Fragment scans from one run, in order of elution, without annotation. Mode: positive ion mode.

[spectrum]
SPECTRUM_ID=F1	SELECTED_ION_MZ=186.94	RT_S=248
m/e,norm. int.
58.83,515
68.73,1605
72.72,551
81.60,635
86.62,563
87.61,455
92.45,455
92.52,467
104.42,467
107.39,1054
114.34,575
120.29,839
145.11,539
186.94,10000

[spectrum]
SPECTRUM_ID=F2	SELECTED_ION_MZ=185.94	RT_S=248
m/e,norm. int.
61.75,5615
68.73,10000
84.58,6577
84.62,8765
86.62,7812
89.53,4932
90.04,5205
91.53,8359
98.39,5205
102.42,5615
112.82,5205
130.23,6851
145.17,5615
175.45,6030

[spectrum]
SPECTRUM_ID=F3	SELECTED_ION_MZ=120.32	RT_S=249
m/e,norm. int.
51.84,674
62.71,221
77.64,1815
79.57,2622
79.70,280
91.53,649
92.52,556
93.53,1141
97.42,502
103.43,9707
104.43,335
105.41,595
118.32,241
120.32,10000

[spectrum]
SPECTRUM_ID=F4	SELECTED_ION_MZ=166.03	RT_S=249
m/e,norm. int.
77.64,1942
79.64,467
91.53,503
93.53,229
103.43,1868
104.43,216
105.41,687
107.39,404
120.32,10000
121.32,781
131.21,229

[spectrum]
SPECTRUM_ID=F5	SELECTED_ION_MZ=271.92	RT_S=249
m/e,norm. int.
70.73,10000
71.72,314
72.72,325
84.58,341
84.62,256
127.28,8228
128.25,219
128.27,589
155.09,2478
214.91,2455

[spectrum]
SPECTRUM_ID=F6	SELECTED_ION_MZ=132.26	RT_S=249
m/e,norm. int.
57.83,972
67.67,1111
68.74,639
69.74,1722
86.62,10000
87.61,944
88.52,778
89.51,694
91.46,639
103.43,1222
103.91,750
109.32,1000
119.23,1111
120.83,778

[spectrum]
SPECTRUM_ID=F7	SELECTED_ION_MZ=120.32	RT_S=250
m/e,norm. int.
51.85,475
69.60,171
74.60,157
74.69,276
77.64,1097
79.57,1877
80.56,171
91.53,1422
93.53,1440
102.90,147
103.43,6006
104.43,514
105.40,660
120.32,10000

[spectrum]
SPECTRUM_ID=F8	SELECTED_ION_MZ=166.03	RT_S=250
m/e,norm. int.
51.85,288
77.64,1809
79.64,496
91.53,720
103.43,2148
105.40,1129
107.39,524
120.32,10000
121.32,786

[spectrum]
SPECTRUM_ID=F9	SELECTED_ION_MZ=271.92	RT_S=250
m/e,norm. int.
70.73,10000
71.72,412
72.73,266
84.62,251
127.28,5347
128.25,237
128.27,371
155.09,1682
214.91,1820
254.88,201

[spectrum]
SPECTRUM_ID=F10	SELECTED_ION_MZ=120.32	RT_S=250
m/e,norm. int.
50.85,236
51.85,815
65.75,250
77.64,1043
79.57,2585
91.53,825
92.52,726
93.53,1680
94.53,472
103.43,8618
104.43,428
105.40,1449
120.29,486
120.32,10000

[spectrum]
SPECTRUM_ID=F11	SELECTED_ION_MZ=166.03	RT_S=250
m/e,norm. int.
77.64,2294
79.64,305
91.53,924
93.53,275
95.49,251
103.43,2620
105.40,840
107.39,497
120.32,10000
121.32,986
131.21,326

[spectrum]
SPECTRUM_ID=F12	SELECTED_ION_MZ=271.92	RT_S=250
m/e,norm. int.
70.73,10000
71.72,266
127.28,5405
155.09,1991
214.91,1782
215.91,213

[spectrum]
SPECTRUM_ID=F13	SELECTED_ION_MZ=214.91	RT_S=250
m/e,norm. int.
53.84,202
55.84,3428
56.83,263
57.83,279
70.73,5259
72.73,7563
73.72,251
86.62,731
116.34,10000
117.34,481
129.28,243

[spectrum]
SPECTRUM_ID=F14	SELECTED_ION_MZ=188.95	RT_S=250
m/e,norm. int.
58.82,720
69.74,1218
85.60,978
86.62,2971
89.53,1162
91.53,1088
116.32,1494
118.32,2380
132.25,682
142.15,1181
143.15,793
169.01,682
171.02,2952
188.95,10000

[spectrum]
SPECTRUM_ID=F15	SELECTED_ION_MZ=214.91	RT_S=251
m/e,norm. int.
55.84,1196
57.83,339
70.73,2747
72.73,7988
73.72,283
86.62,258
102.44,257
116.34,10000
117.34,568

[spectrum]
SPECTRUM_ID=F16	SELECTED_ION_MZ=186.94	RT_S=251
m/e,norm. int.
69.74,772
77.64,952
82.62,682
99.46,610
116.32,1077
117.32,969
120.29,826
130.21,826
130.25,682
144.10,736
147.17,1113
159.08,646
184.93,790
186.94,10000

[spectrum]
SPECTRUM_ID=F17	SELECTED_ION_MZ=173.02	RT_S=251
m/e,norm. int.
50.84,1368
52.81,1400
53.85,1335
60.79,1433
65.74,1564
70.73,2542
77.64,1368
79.57,1531
89.49,1694
104.42,2671
130.24,1759
144.14,2964
171.04,1400
173.02,10000

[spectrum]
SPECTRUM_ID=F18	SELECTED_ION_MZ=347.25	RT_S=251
m/e,norm. int.
70.73,1686
72.73,5132
84.59,1711
86.62,10000
87.57,2299
87.61,2029
102.44,1370
120.31,1980
136.19,1370
182.98,1344
215.87,2274
216.85,2910
233.85,2004
234.84,1833

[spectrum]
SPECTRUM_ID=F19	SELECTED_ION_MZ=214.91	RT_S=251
m/e,norm. int.
55.84,1012
56.83,308
57.83,250
70.73,2529
72.73,8340
73.72,342
84.62,229
86.62,304
116.34,10000
117.34,577
129.28,208
214.91,225

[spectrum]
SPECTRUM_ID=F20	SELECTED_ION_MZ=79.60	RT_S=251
m/e,norm. int.
47.85,590
48.81,250
49.81,463
61.71,310
61.75,1154
62.75,329
64.71,10000
79.57,605
79.60,2469

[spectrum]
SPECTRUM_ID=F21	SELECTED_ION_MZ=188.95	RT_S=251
m/e,norm. int.
70.73,1743
71.74,832
86.62,5483
89.53,1307
91.53,1782
92.52,812
118.32,3108
119.34,911
129.23,1069
142.21,891
144.15,1168
144.18,891
171.02,8218
188.95,10000

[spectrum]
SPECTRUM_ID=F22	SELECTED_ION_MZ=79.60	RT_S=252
m/e,norm. int.
47.85,587
49.81,273
61.75,1005
62.75,431
63.71,587
64.71,10000
79.57,597
79.60,3977

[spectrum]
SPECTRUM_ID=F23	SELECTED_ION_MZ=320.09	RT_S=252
m/e,norm. int.
60.79,1094
69.74,1465
70.69,407
70.73,436
74.69,529
84.58,422
84.62,600
86.62,7539
87.61,772
105.43,493
120.31,1272
173.04,10000
174.04,1079
263.85,486

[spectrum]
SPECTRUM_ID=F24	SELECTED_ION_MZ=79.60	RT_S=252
m/e,norm. int.
47.85,414
49.81,323
61.75,1677
62.75,573
63.71,467
64.71,10000
79.57,412
79.60,5679

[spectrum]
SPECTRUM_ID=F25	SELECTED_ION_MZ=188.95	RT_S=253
m/e,norm. int.
72.72,2932
84.62,1466
86.62,1779
87.62,1178
91.53,2644
116.32,1298
117.32,2428
144.15,1490
156.07,1370
169.01,2212
170.01,1226
171.02,6709
172.02,1250
188.95,10000

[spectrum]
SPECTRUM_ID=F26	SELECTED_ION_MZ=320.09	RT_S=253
m/e,norm. int.
57.81,311
60.79,2386
69.74,795
74.69,373
84.58,584
86.62,6221
102.44,665
120.31,298
128.29,603
130.25,646
157.09,305
173.04,10000
174.04,367
200.93,839

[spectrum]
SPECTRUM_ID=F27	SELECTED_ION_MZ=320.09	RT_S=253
m/e,norm. int.
56.83,446
60.79,2142
69.74,837
70.73,684
74.69,914
86.62,7896
87.57,522
120.31,622
128.29,1274
130.25,760
173.04,10000
174.04,530
200.93,714
212.84,461

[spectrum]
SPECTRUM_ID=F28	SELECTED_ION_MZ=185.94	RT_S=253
m/e,norm. int.
55.83,3535
70.73,4240
76.64,4747
77.64,3635
84.59,3737
86.62,10000
89.53,7372
90.52,4545
98.39,5250
107.39,3939
111.30,5250
129.28,3737
136.07,3433
149.03,4343

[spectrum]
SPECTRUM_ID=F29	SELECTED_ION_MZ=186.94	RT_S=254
m/e,norm. int.
68.73,1307
74.65,921
77.64,773
84.58,737
84.62,1160
89.53,1234
89.54,958
90.52,1086
99.39,811
119.19,773
145.99,1215
151.57,755
163.90,902
186.94,10000

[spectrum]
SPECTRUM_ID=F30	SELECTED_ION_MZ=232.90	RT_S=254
m/e,norm. int.
56.83,3342
57.81,2373
60.79,997
69.74,997
74.69,10000
86.62,4204
87.62,1051
111.35,1240
132.25,1644
139.10,1024
146.09,2993
166.05,1078
168.06,1051
187.00,1671

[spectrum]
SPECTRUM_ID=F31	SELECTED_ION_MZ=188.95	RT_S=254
m/e,norm. int.
72.73,1198
89.56,1037
115.34,1589
116.32,1613
118.32,4585
118.34,1221
130.23,2097
143.15,1360
145.14,1060
154.08,1198
169.01,1589
171.02,3203
172.02,1567
188.95,10000

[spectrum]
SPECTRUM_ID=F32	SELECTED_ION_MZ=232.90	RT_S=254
m/e,norm. int.
58.83,3079
59.75,1965
70.73,2053
74.69,10000
84.62,1643
86.62,4282
90.54,1202
132.26,1995
147.08,1261
163.04,1555
174.95,1115
183.78,1056
185.80,1232
187.00,2112

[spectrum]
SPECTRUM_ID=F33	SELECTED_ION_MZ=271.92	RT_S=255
m/e,norm. int.
70.73,8042
71.72,389
72.72,333
127.28,10000
128.27,633
155.09,4321
156.09,215
214.91,3416
215.91,317
254.88,247

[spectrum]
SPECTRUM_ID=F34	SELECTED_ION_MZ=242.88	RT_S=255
m/e,norm. int.
70.73,5459
77.64,1698
84.58,5571
84.62,2325
86.62,3025
103.43,3284
120.32,10000
121.30,3245
125.28,1660
128.27,1622
129.21,1660
163.04,1844
166.03,1735
180.98,3320

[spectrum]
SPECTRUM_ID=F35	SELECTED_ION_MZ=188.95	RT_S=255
m/e,norm. int.
55.84,1078
72.73,952
86.62,1278
91.53,977
117.33,952
118.32,3284
118.34,1328
130.23,2406
143.15,3232
155.09,1028
169.01,1654
171.02,6416
172.01,1003
188.95,10000

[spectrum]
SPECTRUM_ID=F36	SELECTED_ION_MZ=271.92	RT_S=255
m/e,norm. int.
70.73,10000
71.72,383
72.73,268
127.28,9834
128.25,413
128.27,470
155.09,3831
156.09,280
214.91,3359
215.91,285

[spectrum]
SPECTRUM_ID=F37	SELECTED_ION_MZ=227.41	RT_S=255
m/e,norm. int.
56.83,710
63.75,261
70.73,10000
71.72,787
84.58,1379
84.62,2074
86.62,1721
86.63,470
91.53,291
98.44,266
98.48,302
108.38,337
125.28,250
126.25,250

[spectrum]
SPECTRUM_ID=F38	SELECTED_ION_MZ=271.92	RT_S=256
m/e,norm. int.
70.73,9092
72.73,241
118.34,207
127.28,10000
128.25,236
128.27,427
155.09,3726
214.91,3196
254.88,244

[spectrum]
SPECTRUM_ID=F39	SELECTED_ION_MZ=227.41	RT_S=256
m/e,norm. int.
57.83,679
69.74,1101
70.73,10000
71.72,802
84.62,1178
86.62,1364
98.48,276
103.43,240
105.32,222
110.39,308
111.30,227
129.28,430
149.07,218
180.98,385

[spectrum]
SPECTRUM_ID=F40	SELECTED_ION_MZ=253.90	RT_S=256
m/e,norm. int.
70.73,1234
98.48,432
125.28,453
167.06,528
193.96,839
194.94,10000
195.94,884
236.88,339
253.90,4382

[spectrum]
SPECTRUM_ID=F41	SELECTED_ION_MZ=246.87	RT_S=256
m/e,norm. int.
55.84,1225
69.74,3015
70.69,3901
72.73,1179
84.58,2201
86.57,1157
86.62,10000
88.54,5239
110.34,1475
132.26,8301
141.19,5215
156.10,2539
166.03,2859
200.93,4082

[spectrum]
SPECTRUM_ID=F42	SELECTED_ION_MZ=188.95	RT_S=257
m/e,norm. int.
46.89,764
85.59,713
86.62,1188
89.53,1782
91.53,1019
101.38,781
115.34,883
116.32,968
118.32,1155
143.15,1749
146.10,764
154.08,883
171.02,7266
188.95,10000

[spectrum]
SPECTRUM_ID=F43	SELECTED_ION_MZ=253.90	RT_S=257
m/e,norm. int.
70.73,1582
98.48,504
125.28,607
167.06,693
193.96,745
194.94,10000
195.94,890
236.88,257
253.90,3945

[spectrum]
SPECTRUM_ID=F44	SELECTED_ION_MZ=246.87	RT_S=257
m/e,norm. int.
58.83,953
70.69,3643
84.62,1229
85.57,1060
86.62,9023
88.54,10000
110.34,1123
132.26,9155
138.21,1038
141.20,2925
145.16,995
156.11,1398
211.87,1208
214.85,1060

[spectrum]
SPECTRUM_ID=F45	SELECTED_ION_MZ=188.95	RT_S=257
m/e,norm. int.
60.83,978
72.72,891
84.62,1044
86.62,1152
86.62,956
90.53,1108
91.53,1782
116.32,956
117.32,2108
118.32,2695
142.15,1087
143.15,1174
171.02,5000
188.95,10000

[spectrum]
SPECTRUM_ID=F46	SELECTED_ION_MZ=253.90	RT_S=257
m/e,norm. int.
70.73,1338
98.48,431
125.28,556
167.06,557
193.96,778
194.94,10000
195.94,878
236.88,305
253.90,4426

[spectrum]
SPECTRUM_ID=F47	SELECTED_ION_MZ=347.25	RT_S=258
m/e,norm. int.
55.85,969
84.58,1389
86.62,10000
87.61,1122
102.44,1160
113.29,778
130.22,714
136.17,753
147.13,803
173.05,1543
210.89,1454
215.87,2053
216.85,2603
229.86,663

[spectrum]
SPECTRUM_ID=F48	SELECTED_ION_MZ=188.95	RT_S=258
m/e,norm. int.
54.83,1486
84.62,2428
85.49,1115
89.53,1600
91.53,1628
95.51,1315
96.51,1200
115.34,1200
118.32,3486
151.58,1143
169.01,2886
171.02,3142
172.01,1285
188.95,10000

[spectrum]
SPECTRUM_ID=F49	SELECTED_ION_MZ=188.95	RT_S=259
m/e,norm. int.
56.72,815
72.72,719
79.15,719
89.53,719
91.53,1294
115.33,878
116.32,1549
117.32,1134
118.32,878
128.23,751
143.15,655
144.15,751
171.01,2812
188.95,10000

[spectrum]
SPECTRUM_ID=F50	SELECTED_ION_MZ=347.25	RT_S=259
m/e,norm. int.
57.81,1036
69.74,1187
84.58,2169
84.62,914
86.62,10000
87.57,846
102.45,846
130.22,1514
136.17,941
141.20,818
147.13,900
173.04,1050
210.89,846
216.85,1542

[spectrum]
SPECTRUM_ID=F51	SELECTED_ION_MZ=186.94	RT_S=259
m/e,norm. int.
59.72,657
68.73,657
70.69,1426
75.64,705
77.64,1234
83.06,881
86.62,833
93.51,1089
115.34,978
125.25,801
129.28,641
133.22,673
169.99,641
186.94,10000

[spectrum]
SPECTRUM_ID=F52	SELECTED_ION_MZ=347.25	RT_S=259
m/e,norm. int.
69.74,891
74.69,462
86.62,10000
87.57,737
98.44,567
101.46,697
147.13,567
173.04,2455
182.98,1401
199.87,616
202.91,632
215.87,1215
216.85,2317
233.86,1263

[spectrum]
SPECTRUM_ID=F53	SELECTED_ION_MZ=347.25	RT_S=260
m/e,norm. int.
56.83,1038
69.74,2087
84.58,1472
85.57,724
86.62,10000
87.57,676
110.34,941
131.28,615
147.13,772
173.04,2317
199.95,676
216.85,2871
227.88,748
233.85,1086

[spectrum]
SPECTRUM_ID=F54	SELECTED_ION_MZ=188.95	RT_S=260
m/e,norm. int.
56.83,932
60.79,847
64.74,953
84.62,975
86.62,1356
91.53,2457
101.39,869
103.43,1440
118.32,2352
121.23,890
144.16,1102
169.01,2649
171.02,5679
188.95,10000

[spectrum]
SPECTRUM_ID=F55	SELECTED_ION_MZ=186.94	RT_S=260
m/e,norm. int.
61.75,1247
65.74,1091
68.73,961
69.64,935
84.58,1143
84.62,1091
86.62,1065
89.53,961
92.52,909
102.42,1247
118.33,935
119.30,935
170.01,935
186.94,10000

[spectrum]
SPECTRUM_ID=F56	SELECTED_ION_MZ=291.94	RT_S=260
m/e,norm. int.
70.73,789
72.72,607
84.58,2317
91.53,4319
107.39,6055
118.32,1262
119.30,825
125.28,583
127.27,716
136.20,10000
185.92,764
201.89,1213
246.85,3047
255.62,570

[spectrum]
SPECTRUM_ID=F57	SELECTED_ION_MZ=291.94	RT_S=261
m/e,norm. int.
56.83,680
72.72,680
84.58,3030
91.53,1159
100.48,950
107.39,5767
136.20,10000
137.20,1260
153.08,750
156.08,603
201.89,603
246.85,2164
247.86,665
274.87,1051

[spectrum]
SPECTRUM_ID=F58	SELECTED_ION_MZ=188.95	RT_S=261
m/e,norm. int.
90.53,804
115.33,857
116.32,594
117.32,1731
118.32,1224
130.23,1364
131.22,594
145.14,682
149.15,612
155.07,734
156.59,979
169.01,1556
171.02,3584
188.95,10000

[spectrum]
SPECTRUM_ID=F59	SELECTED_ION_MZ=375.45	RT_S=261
m/e,norm. int.
84.58,2169
86.62,10000
97.47,1085
102.44,745
130.22,830
136.17,1068
139.16,949
171.99,762
187.92,762
227.88,1931
244.82,2253
261.30,1119
261.85,1626
263.84,1068

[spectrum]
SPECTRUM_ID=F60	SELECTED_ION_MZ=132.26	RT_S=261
m/e,norm. int.
69.74,705
72.72,757
77.64,992
78.64,940
86.62,10000
87.61,1044
97.42,862
103.43,1018
104.43,522
105.26,444
105.40,992

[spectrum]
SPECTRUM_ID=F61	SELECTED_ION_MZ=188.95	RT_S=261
m/e,norm. int.
62.75,798
84.62,687
89.53,705
91.53,1466
104.42,853
110.39,742
117.32,1539
118.32,798
143.16,1021
144.15,946
169.01,1874
171.01,4824
188.95,10000
188.98,742

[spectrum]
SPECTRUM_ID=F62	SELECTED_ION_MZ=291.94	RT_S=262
m/e,norm. int.
70.73,1165
84.58,2690
86.62,750
91.53,2101
107.39,3560
109.39,643
136.20,10000
137.20,750
144.19,629
146.14,683
153.09,1085
181.96,616
201.89,883
246.85,1833

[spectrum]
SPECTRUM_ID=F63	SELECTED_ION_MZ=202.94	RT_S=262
m/e,norm. int.
70.73,1392
72.68,1051
82.59,994
86.62,9146
103.43,1136
110.39,994
128.22,1278
130.23,994
132.26,7500
154.11,1221
156.14,1250
157.13,1250
184.93,10000
202.88,4033

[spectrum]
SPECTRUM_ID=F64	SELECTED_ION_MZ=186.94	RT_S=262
m/e,norm. int.
58.83,579
65.74,1201
70.69,695
72.73,796
87.56,724
89.53,1071
91.51,926
98.39,651
101.33,651
105.41,796
107.39,637
146.08,593
147.11,608
186.94,10000

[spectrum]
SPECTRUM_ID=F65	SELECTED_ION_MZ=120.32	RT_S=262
m/e,norm. int.
51.85,1608
56.83,974
65.74,763
77.64,2419
79.57,4546
79.64,731
91.53,5420
92.52,1006
93.53,1315
95.50,893
103.43,10000
104.43,876
105.41,1899
120.32,8882

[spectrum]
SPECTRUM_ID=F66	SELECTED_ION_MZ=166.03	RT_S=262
m/e,norm. int.
51.85,293
77.64,1855
79.64,210
80.62,245
91.53,813
93.53,446
103.43,2937
105.41,1003
107.39,393
120.32,10000
121.32,648
131.21,283

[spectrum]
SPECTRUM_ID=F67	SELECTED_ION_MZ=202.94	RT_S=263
m/e,norm. int.
54.83,732
77.64,829
86.62,10000
95.49,829
105.40,1272
116.34,848
125.73,887
130.23,1329
132.26,5767
133.25,848
133.70,790
156.07,887
184.93,5513
202.88,1021

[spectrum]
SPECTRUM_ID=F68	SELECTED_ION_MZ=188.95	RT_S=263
m/e,norm. int.
67.74,1191
70.69,1218
84.62,1166
86.62,3472
91.53,3499
116.32,3420
118.32,3394
143.15,1787
144.15,1632
169.01,1658
171.02,5908
172.02,2383
186.94,958
188.95,10000

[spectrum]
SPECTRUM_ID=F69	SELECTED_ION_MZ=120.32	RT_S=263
m/e,norm. int.
50.85,465
51.84,859
61.71,778
65.75,1141
77.64,2566
79.57,8525
91.53,606
92.52,2656
93.53,1818
97.42,748
103.43,8638
105.41,545
118.32,1323
120.32,10000

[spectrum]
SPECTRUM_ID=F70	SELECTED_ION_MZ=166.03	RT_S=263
m/e,norm. int.
77.64,2976
79.64,749
85.49,252
91.53,757
93.53,454
95.49,240
102.43,214
103.43,2286
104.43,236
105.41,1028
107.39,460
120.32,10000
121.32,620

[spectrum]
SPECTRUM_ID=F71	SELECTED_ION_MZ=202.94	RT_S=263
m/e,norm. int.
65.75,807
84.62,1050
85.49,807
86.62,10000
87.61,1652
104.42,957
110.39,864
113.34,864
132.26,4973
156.14,1501
157.08,826
166.90,1070
184.93,6304
202.88,1840

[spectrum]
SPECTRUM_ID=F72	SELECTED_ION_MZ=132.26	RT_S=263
m/e,norm. int.
70.74,1222
86.62,10000
87.61,898
103.43,773
117.32,524
119.23,1372

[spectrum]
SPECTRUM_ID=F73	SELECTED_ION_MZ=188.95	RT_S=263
m/e,norm. int.
70.73,1345
91.53,2222
104.42,1521
116.32,2280
117.32,1696
118.32,1959
119.32,1257
120.32,1842
132.25,1696
133.11,1345
144.16,1316
169.01,2251
171.02,4502
188.95,10000

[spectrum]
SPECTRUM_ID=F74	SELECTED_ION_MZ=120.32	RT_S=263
m/e,norm. int.
51.84,1317
53.84,627
65.74,648
77.64,1852
79.57,10000
91.53,1235
92.52,1327
93.53,844
98.41,761
103.43,7593
104.42,638
104.43,1348
105.41,1091
120.32,9072

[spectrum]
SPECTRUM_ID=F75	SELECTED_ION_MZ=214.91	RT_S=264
m/e,norm. int.
55.84,2427
56.83,274
56.84,264
57.83,497
70.73,6074
71.72,426
72.73,10000
73.72,609
86.62,249
110.39,640
111.34,274
116.34,9507
117.34,685
214.91,376

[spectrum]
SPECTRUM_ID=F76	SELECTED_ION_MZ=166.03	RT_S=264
m/e,norm. int.
51.85,233
77.64,2137
79.64,466
91.53,741
103.43,1766
105.41,835
106.40,254
107.39,316
120.32,10000
121.32,763

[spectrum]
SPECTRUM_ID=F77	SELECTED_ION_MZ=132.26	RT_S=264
m/e,norm. int.
67.74,533
69.74,2107
71.70,1066
85.49,1089
86.62,10000
87.62,1089
88.52,484
90.53,703
99.41,944
119.24,751
132.06,605

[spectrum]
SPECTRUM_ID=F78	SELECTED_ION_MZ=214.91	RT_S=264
m/e,norm. int.
55.84,1566
70.73,2573
72.73,9434
73.72,298
116.34,10000
117.34,497

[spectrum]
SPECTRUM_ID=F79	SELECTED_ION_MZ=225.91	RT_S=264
m/e,norm. int.
69.74,382
70.73,10000
84.58,573
84.62,1255
86.62,4338
98.48,807
101.50,454
117.28,281
129.28,430
130.26,843
147.17,1088
151.12,352
200.00,281
208.88,878

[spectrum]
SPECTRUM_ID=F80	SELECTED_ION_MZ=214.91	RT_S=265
m/e,norm. int.
55.84,1049
57.83,224
70.73,2971
72.73,7930
73.72,247
86.62,228
110.39,236
116.34,10000
117.34,518
214.91,201

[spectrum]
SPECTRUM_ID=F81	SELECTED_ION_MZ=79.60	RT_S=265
m/e,norm. int.
47.85,1102
48.81,398
61.75,1251
62.75,406
63.71,536
64.71,10000
79.57,394
79.60,3638

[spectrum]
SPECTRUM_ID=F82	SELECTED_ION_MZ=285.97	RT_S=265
m/e,norm. int.
56.83,606
57.83,681
70.73,10000
84.62,606
86.62,1608
97.43,619
112.41,2351
147.17,656
153.06,853
159.06,743
168.00,656
176.01,557
183.02,2067
220.86,569

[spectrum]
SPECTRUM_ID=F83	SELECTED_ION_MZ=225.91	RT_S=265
m/e,norm. int.
69.74,792
70.73,10000
84.62,2140
85.58,383
86.62,2656
98.48,996
129.28,734
130.25,389
139.07,441
147.17,338
171.04,319
180.98,460
184.83,587
208.88,1009

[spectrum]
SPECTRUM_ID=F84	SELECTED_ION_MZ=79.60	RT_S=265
m/e,norm. int.
47.85,570
49.81,351
61.72,300
61.75,1855
62.75,939
63.71,431
64.71,10000
79.57,424
79.60,6421

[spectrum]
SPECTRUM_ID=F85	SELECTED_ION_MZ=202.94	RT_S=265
m/e,norm. int.
45.92,714
66.73,916
77.64,994
84.62,760
85.49,870
86.62,10000
96.96,885
127.16,699
132.26,3586
156.07,1459
166.90,760
184.93,6909
185.93,916
202.88,3013

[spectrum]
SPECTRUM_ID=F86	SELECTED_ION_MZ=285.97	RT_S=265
m/e,norm. int.
56.83,598
70.73,10000
71.70,721
81.62,659
84.62,690
86.62,2698
87.59,828
112.34,567
128.25,567
133.23,705
135.18,567
156.07,567
183.02,2054
188.97,1027

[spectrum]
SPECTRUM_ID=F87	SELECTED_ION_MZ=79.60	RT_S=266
m/e,norm. int.
47.85,515
61.75,1012
62.75,221
63.71,433
64.71,10000
79.57,363
79.60,5713

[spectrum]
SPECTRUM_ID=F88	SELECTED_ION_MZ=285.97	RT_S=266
m/e,norm. int.
59.81,782
70.73,10000
86.62,1512
95.51,547
98.51,535
112.41,1368
113.33,691
136.19,600
153.06,535
155.94,573
156.07,573
158.09,600
183.02,1851
188.97,808

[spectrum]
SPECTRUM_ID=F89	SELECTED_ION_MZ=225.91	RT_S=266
m/e,norm. int.
56.83,545
69.74,933
70.73,10000
71.72,457
84.58,429
84.62,1362
86.62,2732
101.50,409
129.28,620
130.25,831
147.17,1826
169.01,334
180.98,422
208.88,818

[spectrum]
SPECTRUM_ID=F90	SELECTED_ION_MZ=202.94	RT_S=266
m/e,norm. int.
45.92,710
70.73,440
84.62,361
86.62,10000
130.23,656
131.23,379
132.26,7158
133.25,524
155.07,379
156.14,1493
157.13,397
184.93,5283
185.93,818
202.88,2131

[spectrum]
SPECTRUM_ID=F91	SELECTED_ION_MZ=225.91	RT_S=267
m/e,norm. int.
69.74,1730
70.73,10000
84.58,680
84.62,1440
86.62,4756
98.48,581
126.25,661
129.28,1038
130.25,927
147.17,1112
171.40,321
180.97,667
208.88,575
225.91,414

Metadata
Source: Pseudomonas aeruginosa
Acquired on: timsTOF Pro
This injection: extract: methanol; medium: LB medium; method: reversed-phase C18 LC-MS, ESI positive, timsTOF Pro; material: bacterial cell pellet; time: grown to OD600 about 2; strain: isolate MHH16050
Project: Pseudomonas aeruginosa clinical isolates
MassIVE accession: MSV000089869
